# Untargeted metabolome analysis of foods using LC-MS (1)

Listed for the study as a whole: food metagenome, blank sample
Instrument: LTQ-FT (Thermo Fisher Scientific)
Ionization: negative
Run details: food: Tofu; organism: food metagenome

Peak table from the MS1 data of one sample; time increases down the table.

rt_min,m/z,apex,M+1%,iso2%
47.12,690.585,1.9e4,-,-
47.12,655.261,1.9e4,34,-
47.12,613.856,1.9e4,-,-
47.12,543.245,1.7e4,31,-
47.12,789.238,1.6e4,-,-
47.16,685.271,3.6e4,36,-
47.16,579.172,1.8e4,31,-
47.19,607.241,5.0e4,36,-
47.19,613.837,1.8e4,-,-
47.19,533.167,1.6e4,32,-
47.23,1305.552,8.5e4,-,-
47.23,1327.543,5.5e4,71,25
47.23,699.244,4.3e4,31,28
47.23,690.566,2.0e4,-,-
47.23,610.292,1.9e4,59,-
47.23,1302.879,1.7e4,-,-
47.23,287.150,1.6e4,-,-
47.27,633.295,6.0e4,60,-
47.27,1097.392,2.9e4,58,26
47.27,656.297,2.9e4,78,-
47.27,933.386,2.8e4,36,-
47.27,1301.421,2.7e4,65,35
47.31,837.285,2.8e4,43,-
47.31,271.061,2.5e4,19,-
47.31,671.303,2.3e4,26,-
47.35,648.300,5.3e4,67,-
47.35,1071.267,3.9e4,47,15
47.35,1167.550,1.6e4,69,-
47.38,517.194,5.6e4,23,-
47.38,597.147,2.2e4,28,-
47.38,1041.257,1.8e4,50,16
47.42,503.120,6.0e4,22,-
47.42,629.267,2.2e4,21,-
47.42,439.089,1.6e4,16,-
47.46,1275.296,3.7e4,54,23
47.46,635.163,2.5e4,31,36
47.46,1317.307,1.9e4,61,31
47.50,1245.286,8.1e4,52,25
47.50,459.130,4.6e4,22,-
47.50,369.083,2.7e4,22,-
47.50,676.309,2.3e4,79,-
47.50,265.072,2.2e4,12,-
47.50,1287.296,1.6e4,63,-
47.53,675.306,8.1e4,81,-
47.53,1351.625,2.4e4,54,25
47.57,1239.571,1.0e5,60,24
47.57,619.280,6.1e4,51,-
47.57,547.111,5.8e4,28,-
47.57,1193.566,3.1e4,65,27
47.57,555.173,2.8e4,25,-
47.57,1271.412,2.5e4,62,32
47.57,667.226,2.4e4,35,-
47.57,731.997,2.3e4,25,53
47.57,409.078,2.3e4,-,-
47.57,632.288,1.8e4,64,-
47.57,413.073,1.8e4,14,-
47.57,321.156,1.8e4,-,-
47.61,1215.274,7.1e4,59,20
47.61,621.220,4.3e4,31,-
47.61,665.210,4.1e4,33,-
47.61,1119.565,2.8e4,57,20
47.61,1151.556,2.2e4,51,21
47.65,657.220,4.8e4,32,-
47.65,690.568,1.6e4,-,-
47.65,613.841,1.6e4,-,-
47.68,981.328,9.9e4,45,12
47.68,587.235,6.1e4,25,-
47.68,865.280,4.5e4,43,12
47.72,409.164,3.8e4,19,33
47.75,739.366,8.8e4,73,-
47.75,1191.553,2.9e4,58,-
47.75,1106.049,1.9e4,37,-
47.79,700.307,3.9e4,61,-
47.79,1309.611,3.2e4,58,-
47.79,565.194,1.5e4,-,-
47.82,1279.602,1.7e4,66,-
47.85,431.099,7.8e4,19,7
47.85,617.300,2.1e4,48,-
47.89,1223.574,4.6e4,59,24
47.89,645.277,1.8e4,44,-
47.89,690.574,1.7e4,-,-
47.89,613.845,1.5e4,-,-
47.93,640.303,1.0e5,46,-
47.93,523.183,8.5e4,26,-
47.93,686.309,3.9e4,66,-
47.93,818.359,3.0e4,34,-
47.93,1281.616,2.2e4,61,29
47.93,271.061,1.6e4,-,-
47.96,613.280,1.9e4,70,-
48.00,1041.256,9.7e4,49,15
48.00,604.275,3.3e4,68,-
48.00,475.125,3.2e4,18,-
48.00,690.558,1.8e4,-,-
48.03,706.307,9.6e4,68,-
48.03,1215.273,9.5e4,55,19
48.03,1251.608,8.3e4,58,22
48.03,1161.336,4.0e4,63,20
48.03,729.309,3.4e4,77,-
48.03,1185.262,2.0e4,57,23
48.03,1367.619,2.0e4,80,32
48.03,1203.273,1.6e4,73,27
48.07,671.304,4.7e4,65,-
48.07,625.298,4.0e4,75,-
48.07,599.256,1.9e4,20,-
48.19,1103.532,1.8e4,58,-
48.23,700.306,8.6e4,64,-
48.23,654.301,2.5e4,-,-
48.27,725.884,1.9e4,71,-
48.31,582.279,8.4e4,-,-
48.31,1237.557,4.4e4,61,27
48.31,1119.564,3.6e4,57,22
48.31,537.264,3.0e4,53,-
48.31,605.282,2.5e4,56,-
48.31,1075.537,2.5e4,60,25
48.31,676.296,2.2e4,83,-
48.35,605.188,7.3e4,25,-
48.35,1177.532,6.1e4,53,24
48.35,588.261,4.6e4,59,-
48.35,607.204,3.2e4,31,-
48.35,599.235,3.0e4,30,-
48.39,489.104,5.5e4,25,-
48.39,533.094,5.0e4,25,-
48.39,561.199,4.6e4,23,-
48.39,638.306,1.9e4,72,-
48.42,579.126,5.2e4,18,-
48.42,698.309,2.6e4,61,-
48.42,683.304,2.0e4,79,-
48.42,1263.609,1.8e4,67,-
48.42,667.298,1.8e4,49,-
48.45,1155.253,2.0e4,63,28
48.48,1151.555,7.6e4,53,23
48.48,1027.406,4.1e4,48,18
48.48,879.426,3.6e4,51,14
48.52,987.339,2.9e4,41,-
48.52,1105.548,2.4e4,54,25
48.52,613.829,1.9e4,-,-
48.52,1029.350,1.7e4,46,-
48.55,889.431,7.0e4,44,12
48.55,484.204,2.5e4,27,-
48.55,815.394,2.4e4,41,-
48.55,511.240,2.1e4,24,-
48.55,690.564,1.9e4,-,-
48.55,582.050,1.7e4,-,-
48.55,289.166,1.5e4,-,-
48.59,925.338,6.9e4,42,12
48.59,877.410,4.1e4,47,54
48.59,529.230,2.3e4,30,-
48.59,513.126,2.0e4,20,-
48.59,613.847,1.8e4,-,-
48.63,493.091,4.4e4,23,33
48.63,1095.266,4.1e4,67,22
48.63,961.244,2.2e4,-,-
48.63,253.051,1.6e4,-,-
48.66,539.178,7.5e4,27,-
48.66,1163.554,7.0e4,62,-
48.66,1035.245,2.8e4,57,17
48.66,663.324,1.7e4,35,-
48.70,617.300,9.5e4,56,-
48.70,535.110,8.6e4,21,-
48.70,1133.544,2.9e4,58,-
48.74,805.294,2.4e4,46,-
48.86,553.194,3.6e4,24,-
48.86,648.300,1.6e4,59,-
48.90,646.303,7.4e4,76,-
48.90,668.298,6.0e4,75,-
48.90,1293.618,3.7e4,64,27
48.93,692.309,6.1e4,72,-
48.93,691.301,6.0e4,66,-
48.93,1337.607,5.8e4,73,36
48.93,1215.273,3.1e4,58,25
48.93,943.424,3.0e4,44,16
48.93,1323.609,2.9e4,127,-
48.93,633.295,2.0e4,57,-
48.93,771.273,1.6e4,44,-
48.97,1332.614,3.0e4,131,-
48.97,933.394,2.8e4,49,25
48.97,493.100,2.3e4,-,-
48.97,617.282,2.1e4,78,-
49.00,695.292,4.5e4,72,-
49.00,672.289,2.9e4,80,-
49.00,690.596,2.3e4,-,-
49.00,796.328,2.2e4,85,-
49.00,958.372,2.0e4,109,-
49.00,640.285,1.9e4,51,-
49.00,613.860,1.9e4,-,-
49.03,973.505,8.4e4,47,13
49.03,973.378,4.6e4,103,-
49.03,677.789,2.0e4,-,-
49.06,1275.295,2.4e4,59,-
49.06,1019.511,1.9e4,49,-
49.10,1207.579,6.2e4,110,-
49.10,1245.284,3.5e4,66,25
49.10,509.190,2.2e4,-,-
49.14,611.308,4.5e4,26,-
49.14,641.319,2.3e4,44,-
49.14,483.115,2.1e4,-,-
49.17,706.308,9.0e4,60,-
49.17,683.304,4.8e4,68,-
49.17,913.859,4.3e4,19,-
49.17,661.309,3.6e4,55,-
49.17,1005.236,1.7e4,49,-
49.17,684.814,1.6e4,-,-
49.17,1343.597,1.5e4,60,-
49.17,1001.227,1.5e4,43,-
49.21,467.214,5.3e4,-,-
49.21,1106.050,4.9e4,26,-
49.21,729.310,4.1e4,77,-
49.21,663.269,3.2e4,30,-
49.21,421.209,2.8e4,-,-
49.21,665.285,2.8e4,41,-
49.21,588.280,2.7e4,52,-
49.21,1367.622,2.2e4,75,-
49.21,611.283,1.9e4,88,-
49.21,1223.574,1.9e4,61,-
49.21,1141.526,1.6e4,59,39
49.24,834.327,3.4e4,95,-
49.24,575.142,2.7e4,34,-
49.24,869.330,2.0e4,106,-
49.24,1181.379,2.0e4,71,-
49.24,463.090,1.9e4,-,-
49.28,1201.918,7.1e4,33,-
49.28,1065.221,6.6e4,39,15
49.28,942.361,6.4e4,100,-
49.28,481.231,4.6e4,20,-
49.28,1202.419,4.6e4,-,-
49.28,913.357,4.3e4,44,-
49.28,451.220,3.8e4,29,-
49.28,1172.413,3.6e4,116,-
49.28,1011.210,2.3e4,60,-
49.28,1093.252,2.3e4,-,-
49.28,755.129,2.1e4,47,-
49.32,237.041,5.7e4,13,-
49.32,969.332,5.5e4,34,-
49.32,953.336,5.2e4,46,-
49.32,207.047,4.8e4,-,-
49.32,1329.438,3.3e4,176,-
49.32,690.579,3.0e4,-,-
49.32,613.849,2.9e4,-,-
49.32,981.201,2.9e4,43,-
49.32,789.230,2.4e4,-,-
49.32,1191.326,2.0e4,-,-
49.32,552.465,1.8e4,-,-
49.36,563.107,9.3e4,25,-
49.36,1035.130,6.6e4,51,-
49.36,1035.280,4.5e4,-,-
49.36,613.839,3.5e4,-,-
49.36,207.248,2.5e4,-,-
49.36,394.612,2.2e4,-,-
49.36,552.456,2.1e4,-,-
49.36,920.735,1.7e4,-,-
49.36,1043.210,1.7e4,-,-
49.36,1062.673,1.7e4,-,-
49.36,1348.939,1.6e4,-,-
49.40,580.096,4.8e4,33,-
49.40,690.559,4.4e4,-,-
49.40,614.744,4.1e4,-,-
49.40,517.721,3.8e4,-,-
49.40,519.215,3.2e4,30,-
49.40,561.200,2.8e4,-,-
49.40,675.755,2.7e4,-,-
49.40,481.137,2.4e4,-,-
49.40,563.837,2.3e4,-,-
49.40,424.957,2.2e4,-,-
49.40,846.078,2.1e4,-,-
49.40,615.796,1.7e4,-,-
49.40,839.174,1.7e4,-,-
49.40,1343.905,1.6e4,-,-
49.44,1035.266,4.8e4,50,30
49.44,964.836,4.6e4,-,-
49.44,843.105,4.6e4,-,-
49.44,1201.417,4.4e4,-,-
49.44,962.256,4.2e4,-,-
49.44,750.210,4.1e4,-,-
49.44,562.955,4.0e4,-,-
49.44,1035.106,3.8e4,45,-
49.44,967.429,3.7e4,-,-
49.44,612.651,3.3e4,-,-
49.44,1120.628,3.3e4,-,-
49.44,1035.292,3.3e4,55,25
49.44,562.076,3.3e4,-,-
49.44,613.823,3.2e4,-,-
49.44,677.026,3.2e4,-,-
49.44,747.096,3.1e4,-,-
49.44,959.691,3.1e4,-,-
49.44,748.650,3.1e4,-,-
49.44,673.227,2.8e4,-,-
49.44,560.326,2.7e4,-,-
49.44,1034.204,2.6e4,-,-
49.44,1122.375,2.5e4,-,-
49.44,1127.650,2.4e4,-,-
49.44,552.442,2.4e4,-,-
49.44,610.573,2.2e4,-,-
49.44,1381.075,2.2e4,-,-
49.44,947.231,2.1e4,57,-
49.44,1035.066,2.1e4,62,-
49.44,1035.041,2.0e4,54,-
49.44,518.840,1.7e4,-,-
49.44,845.084,1.7e4,-,-
49.44,966.131,1.7e4,-,-
49.44,639.159,1.7e4,-,-
49.44,518.467,1.6e4,-,-
49.44,394.601,1.6e4,-,-
49.44,841.135,1.6e4,-,-
49.44,613.696,1.6e4,-,-
49.44,751.778,1.5e4,-,-
49.48,951.227,4.8e4,48,-
49.48,613.831,4.2e4,-,-
49.48,1124.128,3.2e4,-,-
49.48,353.068,2.8e4,-,-
49.48,394.606,2.8e4,-,-
49.48,1035.092,2.5e4,58,-
49.48,1089.130,2.5e4,-,-
49.48,847.074,2.4e4,-,-
49.48,1036.283,2.2e4,37,-
49.48,1125.886,2.0e4,-,-
49.48,460.373,1.8e4,-,-
49.48,1035.053,1.7e4,-,-
49.48,502.222,1.7e4,-,-
49.52,1261.466,3.9e4,68,30
49.52,615.069,2.4e4,-,-
49.52,1057.194,2.3e4,56,-
49.52,433.115,1.8e4,-,-
49.52,813.286,1.7e4,-,-
49.55,1178.412,8.0e4,132,-
49.55,1125.193,2.3e4,66,-
49.55,608.123,1.6e4,-,-
49.58,617.025,3.1e4,-,-
49.58,552.474,1.8e4,-,-
49.58,1193.417,1.8e4,105,-
49.58,413.089,1.8e4,-,-
49.61,638.306,1.0e5,60,-
49.61,661.310,5.1e4,78,-
49.61,646.304,4.2e4,58,-
49.61,1293.620,4.0e4,84,-
49.61,1321.615,3.0e4,61,29
49.61,690.595,3.0e4,-,-
49.61,613.862,2.9e4,-,-
49.61,789.246,2.3e4,-,-
49.61,861.335,1.8e4,105,-
49.61,424.988,1.7e4,-,-
49.61,394.632,1.6e4,-,-
49.64,1215.272,5.5e4,62,17
49.64,660.302,3.3e4,68,-
49.64,934.362,2.4e4,97,-
49.64,697.302,2.2e4,56,-
49.64,477.105,1.8e4,-,-
49.64,1245.598,1.6e4,74,-
49.64,1077.314,1.5e4,-,-
49.68,1205.599,2.5e4,68,23
49.68,639.296,1.5e4,47,-
49.68,861.851,1.5e4,63,-
49.72,933.249,6.5e4,50,13
49.72,1185.260,3.0e4,57,19
49.72,559.204,1.6e4,-,-
49.76,662.298,6.8e4,61,-
49.76,655.309,3.0e4,77,-
49.76,720.304,2.2e4,65,-
49.79,1149.537,3.0e4,66,-
49.79,595.147,1.8e4,33,-
49.83,675.306,3.1e4,70,-
49.83,567.274,2.1e4,-,-
49.83,640.805,1.9e4,-,-
49.92,698.309,6.8e4,62,-
49.92,721.311,5.4e4,77,-
49.92,271.061,2.0e4,20,-
49.96,1351.623,5.5e4,66,23
49.96,1120.018,4.8e4,116,-
49.96,923.358,2.8e4,45,-
49.96,1125.529,2.0e4,55,37
49.99,596.277,5.2e4,56,-
49.99,803.325,2.3e4,63,-
49.99,1075.537,1.7e4,70,-
49.99,690.566,1.7e4,-,-
50.03,1251.605,7.5e4,66,30
50.03,625.298,6.6e4,66,-
50.03,671.303,5.8e4,63,-
50.03,1089.552,5.3e4,58,17
50.03,481.230,3.0e4,21,-
50.03,467.214,2.0e4,-,-
50.07,1307.596,2.6e4,63,28
50.07,421.208,2.2e4,-,-
50.07,469.230,2.1e4,26,-
50.10,1259.576,4.2e4,68,28
50.10,943.494,2.6e4,62,18
50.10,677.941,2.0e4,-,-
50.10,1249.628,2.0e4,64,-
50.10,690.553,1.8e4,-,-
50.10,613.828,1.7e4,59,-
50.14,624.308,3.4e4,47,-
50.14,679.938,1.8e4,-,-
50.14,611.199,1.8e4,-,-
50.17,669.306,4.7e4,70,-
50.17,692.309,3.4e4,62,-
50.21,1053.220,4.4e4,46,16
50.21,509.167,1.7e4,36,-
50.25,535.110,8.7e4,22,-
50.25,1125.239,4.9e4,45,22
50.25,881.347,2.2e4,91,-
50.25,1246.099,2.0e4,38,-
50.29,640.303,2.9e4,31,-
